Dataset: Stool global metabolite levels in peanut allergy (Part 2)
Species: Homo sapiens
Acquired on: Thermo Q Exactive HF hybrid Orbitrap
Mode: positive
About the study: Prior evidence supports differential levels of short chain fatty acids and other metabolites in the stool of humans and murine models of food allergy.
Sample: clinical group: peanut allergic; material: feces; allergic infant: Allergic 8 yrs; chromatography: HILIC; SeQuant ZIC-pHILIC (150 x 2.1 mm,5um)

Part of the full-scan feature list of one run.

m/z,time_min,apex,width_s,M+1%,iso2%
200.1037,8.71,2.6e5,20,-,-
219.1067,8.71,1.8e5,16,-,-
308.1322,8.71,1.7e5,50,-,-
173.0560,8.71,1.6e5,15,-,-
331.2325,8.71,1.5e5,29,-,-
259.1274,8.71,1.4e5,37,-,-
240.0858,8.71,1.1e5,30,-,-
238.0754,8.71,1.1e5,11,-,-
258.1799,8.74,3.1e5,15,-,-
128.0475,8.74,2.4e5,7,-,-
210.0764,8.74,2.1e5,14,-,-
128.0709,8.74,1.8e5,14,-,-
270.0959,8.74,1.6e5,32,-,-
175.0719,8.74,1.4e5,9,-,-
204.6030,8.74,1.1e5,14,-,-
258.1823,8.76,3.7e5,16,-,-
234.0961,8.76,3.3e5,21,-,-
406.1472,8.76,2.7e5,20,-,-
274.1381,8.76,2.2e5,16,-,-
319.1017,8.76,2.2e5,28,-,-
201.0875,8.76,2.1e5,12,-,-
213.0950,8.76,1.5e5,11,-,-
231.1715,8.76,1.5e5,20,-,-
231.1694,8.76,1.4e5,16,-,-
256.0797,8.76,1.2e5,4,-,-
239.1388,8.76,1.1e5,20,-,-
176.0494,8.78,6.5e5,12,-,-
127.0244,8.78,5.4e5,7,-,-
135.1020,8.78,5.0e5,24,-,-
319.0979,8.78,2.2e5,23,-,-
270.1168,8.78,2.2e5,24,-,-
258.1349,8.78,1.7e5,22,-,-
221.1134,8.78,1.5e5,24,-,-
206.0922,8.78,1.4e5,32,-,-
152.1287,8.80,1.9e5,22,-,-
314.1427,8.80,1.8e5,19,-,-
406.1523,8.80,1.7e5,17,-,-
74.0972,8.80,1.5e5,36,-,-
238.0932,8.80,1.4e5,10,-,-
185.0927,8.80,1.4e5,14,-,-
189.0878,8.80,1.3e5,30,-,-
241.1084,8.80,1.3e5,6,-,-
324.1306,8.80,1.3e5,25,-,-
188.0712,8.80,1.2e5,8,-,-
386.2267,8.80,1.2e5,11,-,-
247.0773,8.80,1.1e5,22,-,-
194.1027,8.82,6.9e5,22,-,-
158.0816,8.82,6.3e5,15,-,-
169.0976,8.82,6.1e5,45,-,-
263.1588,8.82,5.4e5,19,-,-
234.0982,8.82,4.3e5,16,-,-
288.1062,8.82,4.2e5,45,-,-
144.9827,8.82,3.3e5,20,-,-
189.0951,8.82,3.2e5,25,-,-
258.1324,8.82,2.5e5,9,-,-
128.0480,8.82,2.2e5,9,-,-
195.0873,8.82,2.2e5,12,-,-
270.1196,8.82,2.1e5,38,-,-
221.1142,8.82,2.0e5,19,-,-
259.1385,8.82,1.8e5,15,-,-
146.9808,8.82,1.7e5,60,-,-
129.0551,8.82,1.6e5,16,-,-
171.1496,8.82,1.6e5,26,-,-
242.1221,8.82,1.5e5,15,-,-
176.6484,8.82,1.4e5,11,-,-
100.0399,8.82,1.3e5,15,-,-
298.1511,8.82,1.3e5,6,-,-
264.1093,8.82,1.3e5,14,-,-
74.0608,8.82,1.2e5,18,-,-
310.1514,8.82,1.2e5,17,-,-
183.0766,8.82,1.1e5,12,-,-
238.0914,8.82,1.1e5,19,-,-
229.1556,8.82,1.1e5,5,-,-
276.1564,8.84,7.3e5,15,14,-
327.1645,8.84,6.6e5,36,-,-
276.1540,8.84,6.1e5,18,17,-
171.1133,8.84,4.4e5,37,-,-
192.0866,8.84,4.0e5,13,-,-
224.1126,8.84,3.5e5,18,-,-
259.1414,8.84,2.3e5,15,-,-
254.1034,8.84,1.9e5,38,-,-
212.1122,8.84,1.7e5,16,-,-
175.5376,8.84,1.6e5,8,-,-
244.1165,8.84,1.6e5,22,-,-
164.0671,8.84,1.5e5,28,-,-
252.0853,8.84,1.4e5,18,-,-
277.1407,8.84,1.3e5,25,-,-
298.1487,8.84,1.2e5,26,-,-
244.1306,8.84,1.2e5,6,-,-
202.2283,8.84,1.1e5,19,-,-
142.0866,8.84,1.1e5,8,-,-
237.0541,8.84,1.1e5,7,-,-
176.1352,8.87,5.6e5,6,-,-
263.1611,8.87,5.1e5,19,-,-
176.0506,8.87,4.9e5,19,-,-
217.0694,8.87,2.6e5,12,-,-
274.1411,8.87,2.2e5,18,-,-
163.1333,8.87,2.0e5,36,-,-
143.0819,8.87,1.8e5,16,-,-
247.0803,8.87,1.5e5,19,-,-
246.0984,8.87,1.5e5,34,-,-
310.1479,8.87,1.3e5,32,-,-
252.0878,8.87,1.3e5,14,-,-
318.2125,8.87,1.2e5,21,-,-
259.1000,8.87,1.2e5,12,-,-
278.0926,8.87,1.1e5,37,-,-
159.6110,8.89,4.4e5,14,-,-
192.0873,8.89,3.1e5,21,-,-
178.0969,8.89,2.4e5,4,-,-
296.1004,8.89,2.1e5,32,-,-
308.1355,8.89,1.9e5,25,-,-
330.1142,8.89,1.4e5,10,-,-
89.1081,8.89,1.4e5,13,-,-
139.0588,8.89,1.3e5,12,-,-
286.1267,8.89,1.2e5,19,-,-
217.0896,8.89,1.2e5,18,-,-
185.0926,8.89,1.1e5,5,-,-
264.1070,8.89,1.1e5,25,-,-
160.0602,8.91,5.9e5,13,-,-
242.1010,8.91,3.3e5,28,-,-
130.1125,8.91,2.9e5,5,-,-
96.0451,8.91,2.3e5,16,-,-
225.0854,8.91,2.0e5,16,-,-
169.0588,8.91,1.7e5,7,-,-
118.1093,8.91,1.7e5,7,-,-
242.1244,8.91,1.4e5,10,-,-
271.1274,8.91,1.4e5,13,-,-
169.0694,8.91,1.2e5,44,-,-
212.1137,8.91,1.2e5,12,-,-
208.1189,8.91,1.1e5,5,-,-
354.2829,8.91,1.1e5,24,-,-
202.1078,8.93,7.5e5,10,9,-
231.1047,8.93,6.4e5,18,16,-
190.1080,8.93,5.9e5,6,-,-
90.0557,8.93,4.0e5,15,-,-
118.1098,8.93,3.2e5,6,-,-
225.0879,8.93,2.9e5,10,-,-
187.0802,8.93,2.4e5,7,-,-
296.0973,8.93,2.3e5,26,-,-
241.1286,8.93,2.1e5,11,-,-
245.1620,8.93,2.0e5,36,-,-
260.1114,8.93,1.8e5,22,-,-
277.1381,8.93,1.6e5,26,-,-
297.1571,8.93,1.6e5,18,-,-
328.1519,8.93,1.5e5,14,-,-
239.1020,8.93,1.3e5,14,-,-
347.0927,8.93,1.3e5,29,-,-
249.1249,8.93,1.1e5,21,-,-
129.1027,8.96,7.4e5,18,12,-
173.0383,8.96,6.1e5,11,-,-
171.0960,8.96,5.4e5,13,-,-
175.1080,8.96,5.2e5,15,-,-
273.1457,8.96,2.1e5,22,-,-
180.0694,8.96,1.9e5,12,-,-
330.1176,8.96,1.9e5,14,-,-
297.1540,8.96,1.9e5,14,-,-
203.1401,8.96,1.9e5,9,-,-
214.0816,8.96,1.2e5,11,-,-
328.1483,8.96,1.1e5,17,-,-
315.1180,8.96,1.1e5,10,-,-
130.0601,8.98,7.2e5,9,-,-
130.1139,8.98,6.2e5,14,-,-
242.1034,8.98,2.9e5,26,-,-
224.1138,8.98,2.8e5,31,-,-
131.0838,8.98,2.7e5,16,-,-
357.1632,8.98,2.0e5,21,-,-
207.1050,8.98,1.8e5,25,-,-
352.1777,8.98,1.8e5,18,-,-
130.4399,8.98,1.3e5,15,-,-
182.0791,8.98,1.3e5,7,-,-
160.5794,8.98,1.3e5,10,-,-
159.6163,8.98,1.2e5,14,-,-
382.1692,8.98,1.1e5,15,-,-
144.0659,9.01,6.5e5,13,-,-
124.0870,9.01,2.5e5,17,-,-
139.0181,9.01,2.1e5,22,-,-
234.1323,9.01,2.0e5,21,-,-
302.1361,9.01,1.8e5,45,-,-
249.1275,9.01,1.5e5,11,-,-
123.0409,9.01,1.3e5,17,-,-
227.1135,9.01,1.3e5,7,-,-
239.1038,9.01,1.3e5,9,-,-
135.1019,9.03,3.6e5,9,-,-
118.0999,9.03,3.4e5,17,-,-
160.1328,9.03,3.4e5,21,-,-
124.0876,9.03,3.1e5,16,-,-
174.1129,9.03,2.9e5,14,-,-
118.1335,9.03,2.0e5,11,-,-
299.1586,9.03,1.6e5,18,-,-
187.0803,9.03,1.3e5,12,-,-
178.0711,9.03,1.1e5,24,-,-
175.1083,9.05,4.9e5,10,-,-
273.1428,9.05,2.5e5,12,-,-
245.1507,9.05,2.4e5,43,-,-
256.1187,9.05,1.8e5,17,-,-
288.2013,9.05,1.7e5,17,-,-
252.1065,9.05,1.6e5,10,-,-
96.0812,9.05,1.1e5,6,-,-
113.0349,9.08,4.7e5,15,-,-
171.1129,9.08,3.1e5,35,-,-
